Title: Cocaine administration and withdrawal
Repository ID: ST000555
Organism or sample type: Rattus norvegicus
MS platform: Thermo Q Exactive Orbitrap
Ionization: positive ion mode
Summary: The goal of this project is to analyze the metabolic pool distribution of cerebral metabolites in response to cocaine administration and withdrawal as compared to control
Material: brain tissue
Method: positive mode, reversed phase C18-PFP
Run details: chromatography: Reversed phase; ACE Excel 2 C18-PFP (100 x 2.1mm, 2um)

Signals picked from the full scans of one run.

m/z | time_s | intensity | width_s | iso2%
96.2 | 327 | 1.4e5 | 6 | -
564.1 | 327 | 1.8e5 | 2 | -
522.3 | 327 | 1.2e7 | 2 | 6
527.5 | 327 | 3.2e6 | 2 | 6
505.2 | 327 | 2.5e6 | 2 | 5
281.3 | 327 | 1.6e5 | 2 | -
370.3 | 328 | 1.8e5 | 3 | -
102.2 | 330 | 5.1e5 | 3 | -
346.1 | 330 | 2.4e5 | 2 | -
396.1 | 332 | 4.3e5 | 2 | -
401.4 | 332 | 1.4e5 | 2 | -
594.3 | 333 | 1.1e7 | 2 | 7
599.5 | 333 | 2.3e6 | 2 | 9
577.2 | 333 | 1.3e6 | 2 | 8
480.3 | 333 | 2.5e5 | 2 | -
636.2 | 333 | 1.6e5 | 2 | 24
576.6 | 333 | 2.0e5 | 3 | -
320.2 | 333 | 1.2e5 | 2 | -
372.2 | 333 | 5.4e5 | 2 | -
377.4 | 333 | 1.8e5 | 2 | -
671.6 | 338 | 1.5e6 | 2 | 10
649.2 | 338 | 4.9e5 | 2 | 11
342.9 | 338 | 1.3e5 | 3 | -
666.4 | 338 | 4.2e6 | 2 | 9
348.1 | 339 | 2.7e5 | 2 | -
353.4 | 339 | 1.3e5 | 3 | -
374.1 | 341 | 1.0e6 | 2 | 5
379.4 | 341 | 3.0e5 | 3 | -
734.6 | 341 | 2.1e5 | 2 | -
357.2 | 341 | 1.2e5 | 3 | -
738.4 | 343 | 1.2e6 | 2 | 10
743.7 | 343 | 2.3e5 | 2 | 17
380.7 | 343 | 1.4e5 | 3 | -
721.2 | 343 | 1.2e5 | 2 | -
378.4 | 344 | 3.3e5 | 2 | -
810.4 | 349 | 2.1e5 | 2 | 17
414.4 | 349 | 1.9e5 | 2 | -
161.0 | 350 | 2.0e5 | 28 | -
823.5 | 350 | 1.4e5 | 7 | -
369.4 | 350 | 1.2e5 | 6 | -
371.0 | 351 | 1.9e5 | 2 | 27
391.2 | 351 | 1.6e5 | 3 | -
359.2 | 351 | 1.3e5 | 3 | -
376.1 | 352 | 9.4e5 | 2 | -
381.4 | 352 | 2.8e5 | 3 | 10
822.4 | 352 | 2.5e5 | 8 | -
388.1 | 352 | 1.8e5 | 3 | -
186.2 | 353 | 1.5e5 | 23 | -
806.8 | 356 | 4.8e6 | 3 | -
417.4 | 356 | 6.4e5 | 4 | 7
810.2 | 356 | 1.7e6 | 3 | -
411.0 | 356 | 6.8e5 | 4 | -
409.9 | 356 | 2.2e5 | 2 | -
805.3 | 357 | 1.7e7 | 3 | -
395.2 | 357 | 9.5e6 | 3 | 4
811.0 | 357 | 9.5e6 | 3 | 12
411.8 | 357 | 7.7e5 | 5 | -
803.1 | 357 | 6.7e5 | 2 | -
620.6 | 357 | 6.2e5 | 3 | -
454.0 | 357 | 3.5e5 | 4 | 10
619.6 | 358 | 2.1e5 | 3 | -
801.9 | 358 | 1.5e5 | 4 | -
623.5 | 358 | 2.6e5 | 2 | -
328.1 | 361 | 1.9e5 | 3 | -
394.5 | 361 | 1.5e5 | 1 | -
198.3 | 361 | 1.5e5 | 3 | -
206.7 | 361 | 6.8e5 | 4 | -
174.9 | 361 | 6.6e5 | 4 | -
177.0 | 361 | 3.9e5 | 4 | -
207.9 | 361 | 2.7e5 | 3 | -
288.5 | 361 | 2.6e5 | 5 | -
332.8 | 361 | 2.2e5 | 4 | -
204.8 | 361 | 1.5e6 | 3 | -
173.0 | 361 | 1.1e6 | 4 | -
326.7 | 361 | 5.7e5 | 4 | -
328.7 | 361 | 5.5e5 | 4 | -
330.8 | 361 | 5.3e5 | 4 | -
208.7 | 361 | 5.1e5 | 4 | -
198.8 | 361 | 4.0e5 | 18 | -
282.6 | 361 | 3.5e5 | 4 | -
161.0 | 361 | 2.7e5 | 3 | -
256.8 | 361 | 2.3e5 | 4 | 18
329.9 | 361 | 2.2e5 | 4 | -
268.7 | 361 | 1.9e5 | 16 | -
176.1 | 361 | 1.6e5 | 4 | -
288.9 | 361 | 1.3e5 | 3 | 18
204.1 | 362 | 2.7e5 | 4 | -
200.9 | 362 | 2.1e5 | 14 | -
288.1 | 362 | 1.6e5 | 5 | -
822.4 | 365 | 3.3e5 | 13 | -
410.9 | 365 | 1.6e5 | 4 | -
666.2 | 365 | 1.5e5 | 13 | -
668.1 | 366 | 1.4e5 | 11 | -
848.4 | 366 | 1.3e5 | 13 | -
608.3 | 371 | 1.4e5 | 16 | -
186.9 | 374 | 3.0e5 | 9 | -
181.0 | 375 | 6.2e5 | 7 | -
139.1 | 375 | 3.0e5 | 5 | -
153.1 | 375 | 1.6e5 | 5 | -
204.7 | 376 | 3.1e5 | 3 | -
206.7 | 376 | 1.8e5 | 2 | -
208.8 | 376 | 1.6e5 | 3 | -
175.0 | 376 | 1.6e5 | 3 | -
96.2 | 376 | 1.9e5 | 3 | -
180.3 | 376 | 1.8e5 | 32 | -
212.7 | 376 | 1.6e5 | 8 | -
198.0 | 376 | 1.3e5 | 16 | -
172.2 | 376 | 1.2e5 | 3 | -
125.2 | 376 | 2.0e5 | 6 | -
90.2 | 376 | 1.8e5 | 7 | -
182.0 | 377 | 3.6e5 | 5 | -
95.8 | 378 | 1.9e5 | 5 | -
194.0 | 378 | 1.6e5 | 11 | -
164.2 | 378 | 1.5e5 | 21 | -
195.8 | 379 | 2.1e6 | 10 | -
96.9 | 379 | 1.3e6 | 14 | -
96.1 | 381 | 2.4e5 | 6 | -
195.2 | 382 | 3.0e5 | 14 | -
165.0 | 385 | 2.5e5 | 21 | -
209.8 | 394 | 2.4e5 | 31 | -
